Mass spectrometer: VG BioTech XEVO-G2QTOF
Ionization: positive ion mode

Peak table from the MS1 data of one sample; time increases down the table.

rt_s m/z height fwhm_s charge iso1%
318 425.300 1.0e3 1 1 20
318 451.241 1.0e3 1 - -
318 339.109 8.2e2 1 - -
318 267.207 6.1e2 2 - -
319 1007.506 1.4e3 1 - -
319 533.250 7.7e2 1 - -
319 989.498 6.3e2 3 - -
319 1087.453 5.7e2 1 - -
319 794.343 8.2e2 1 - -
319 551.220 8.2e2 1 - -
319 407.294 7.3e2 3 - -
319 325.116 6.2e2 1 - -
319 285.221 1.2e3 3 - -
319 1088.517 7.9e2 1 - -
319 1187.462 6.4e2 1 - -
319 123.080 1.9e3 4 - -
319 547.201 1.5e3 2 1 20
319 565.209 1.3e3 3 - -
319 971.506 1.1e3 1 1 40
319 1105.521 9.0e2 1 - -
319 397.131 7.3e2 2 - -
319 266.161 5.7e2 1 - -
319 1087.491 1.1e3 2 - -
319 1106.479 7.4e2 1 1 23
319 1201.470 6.5e2 2 1 75
319 989.517 6.1e2 2 1 53
319 970.489 5.6e2 1 - -
319 548.336 6.0e2 1 - -
319 987.493 8.1e2 1 - -
319 451.249 7.3e2 1 - -
319 469.260 7.0e2 1 - -
320 1169.462 5.7e2 2 - -
320 167.070 1.8e3 3 - -
320 1067.471 6.5e2 1 1 60
320 1092.519 6.2e2 2 - -
320 170.089 1.6e3 4 - -
320 301.216 1.5e3 4 - -
320 969.499 1.5e3 2 - -
320 548.319 1.3e3 3 - -
320 472.276 1.2e3 3 - -
320 608.307 8.3e2 1 - -
320 1087.473 7.2e2 1 - -
320 888.369 5.6e2 2 - -
320 284.173 1.9e3 2 - -
320 987.511 1.2e3 2 1 67
320 409.170 7.1e2 1 - -
320 503.264 6.0e2 2 - -
320 487.256 1.3e3 1 - -
320 1187.476 1.1e3 1 1 63
320 1008.522 9.8e2 3 - -
320 457.296 7.1e2 1 - -
320 215.180 6.9e2 2 - -
320 257.193 6.5e2 2 - -
320 487.263 1.7e3 2 - -
320 187.096 1.3e3 3 - -
320 551.235 1.1e3 1 - -
320 569.239 1.0e3 3 - -
320 533.222 9.6e2 2 - -
320 303.227 8.2e2 2 - -
320 431.225 7.6e2 2 - -
320 451.245 7.6e2 1 - -
320 530.312 6.4e2 2 - -
320 285.184 1.2e3 2 - -
320 1188.469 5.7e2 2 - -
320 302.183 1.1e3 4 - -
320 151.075 1.0e3 4 - -
320 490.293 7.1e2 1 - -
320 970.518 6.4e2 1 - -
320 687.336 6.1e2 2 - -
320 725.366 5.4e2 1 - -
321 457.292 1.2e3 2 1 33
321 450.235 1.2e3 3 - -
321 233.190 8.0e2 3 - -
321 267.175 7.9e2 2 - -
321 257.189 7.6e2 1 - -
321 1019.486 6.6e2 1 - -
321 453.263 1.8e3 4 1 32
321 590.289 1.1e3 1 - -
321 468.242 9.0e2 1 - -
321 472.285 8.9e2 2 - -
321 1091.529 8.2e2 1 - -
321 431.212 5.9e2 1 - -
321 285.185 1.4e3 3 - -
321 421.261 9.3e2 1 - -
321 314.139 8.4e2 1 - -
321 311.201 8.3e2 2 - -
321 548.310 9.2e2 1 - -
321 1071.484 6.6e2 1 - -
321 175.148 5.9e2 4 - -
321 576.291 7.1e2 1 1 54
321 486.266 1.9e3 2 - -
321 435.252 1.8e3 4 1 29
321 1104.508 1.4e3 1 - -
321 267.177 8.2e2 1 - -
321 609.299 6.4e2 1 - -
321 239.181 6.0e2 1 - -
321 421.274 1.4e3 2 - -
321 314.136 9.8e2 0 - -
321 533.218 8.6e2 1 - -
321 548.328 1.5e3 1 - -
321 569.249 1.3e3 1 - -
321 552.253 6.0e2 1 - -
322 435.266 8.1e2 1 - -
322 483.295 5.7e2 1 - -
322 608.273 1.1e3 2 - -
322 487.262 1.3e3 2 - -
322 740.349 9.9e2 1 1 28
322 725.380 8.6e2 3 - -
322 720.311 8.1e2 1 - -
322 405.279 1.9e3 6 1 20
322 652.238 1.8e3 2 1 31
322 483.311 1.7e3 2 1 21
322 267.173 7.8e2 1 - -
322 549.327 5.6e2 1 - -
322 342.154 1.2e3 2 - -
322 520.290 8.0e2 1 - -
322 609.282 7.3e2 1 1 57
322 444.312 6.6e2 1 - -
322 648.290 6.0e2 1 - -
322 606.363 5.6e2 2 1 37
322 147.117 5.4e2 1 - -
322 609.296 1.2e3 2 - -
322 339.106 7.5e2 3 - -
322 330.256 6.7e2 1 - -
322 451.241 5.9e2 1 - -
322 314.139 1.4e3 1 - -
322 577.305 1.4e3 2 1 35
322 203.179 7.6e2 3 - -
322 389.282 6.6e2 1 - -
322 221.190 6.2e2 2 - -
323 408.297 1.4e3 2 - -
323 426.309 1.3e3 2 - -
323 652.231 9.3e2 1 1 61
323 311.201 6.0e2 1 - -
323 548.319 1.3e3 3 - -
323 590.290 6.6e2 1 - -
323 767.422 6.1e2 1 - -
323 303.230 6.0e2 2 - -
323 454.274 5.4e2 1 - -
323 785.431 8.3e2 3 - -
323 342.655 6.6e2 2 - -
323 449.230 6.6e2 1 - -
323 461.323 5.7e2 2 - -
323 311.238 1.3e3 2 1 23
323 606.384 8.2e2 1 - -
323 325.114 6.0e2 2 - -
323 273.220 5.5e2 1 - -
323 605.370 1.9e3 1 - -
323 591.281 7.3e2 2 - -
323 587.363 6.8e2 1 - -
323 623.379 1.1e3 1 1 32
323 577.289 7.2e2 1 - -
324 682.252 1.2e3 2 - -
324 342.155 7.7e2 1 - -
324 785.414 6.3e2 1 - -
324 455.283 5.4e2 2 1 38
324 471.269 1.3e3 1 - -
324 590.281 1.6e3 2 - -
324 459.312 1.0e3 1 - -
324 127.038 8.4e2 2 - -
324 253.192 6.0e2 1 - -
324 287.238 9.0e2 4 - -
324 784.431 6.4e2 1 - -
324 201.165 6.3e2 1 - -
324 551.221 8.8e2 1 - -
324 273.222 6.3e2 2 - -
324 215.179 6.0e2 3 - -
324 805.336 5.7e2 1 - -
324 251.178 5.7e2 1 - -
324 739.319 1.3e3 1 - -
324 255.210 1.2e3 2 - -
324 590.266 7.8e2 1 - -
324 585.218 6.2e2 1 - -
325 689.354 1.7e3 3 - -
325 749.370 1.3e3 1 - -
325 269.227 6.3e2 3 - -
325 468.257 6.2e2 0 - -
325 175.148 5.4e2 2 - -
325 501.323 1.7e3 2 1 33
325 1269.647 1.7e3 1 1 49
325 709.294 1.3e3 1 - -
325 305.251 1.0e3 1 - -
325 231.050 7.7e2 3 - -
325 558.290 6.3e2 1 - -
325 283.206 5.8e2 1 - -
325 457.296 5.6e2 1 - -
325 749.385 1.2e3 1 - -
325 1288.629 1.1e3 3 - -
325 301.222 6.9e2 1 - -
325 469.246 6.4e2 1 - -
325 344.149 6.0e2 1 - -
325 567.208 5.4e2 1 - -
325 739.342 1.2e3 1 - -
325 784.412 1.1e3 2 1 52
325 1313.592 7.7e2 1 1 45
325 690.356 7.1e2 1 - -
325 1123.485 5.6e2 1 - -
325 287.231 5.5e2 1 - -
325 1350.622 1.7e3 1 - -
325 413.218 6.2e2 2 - -
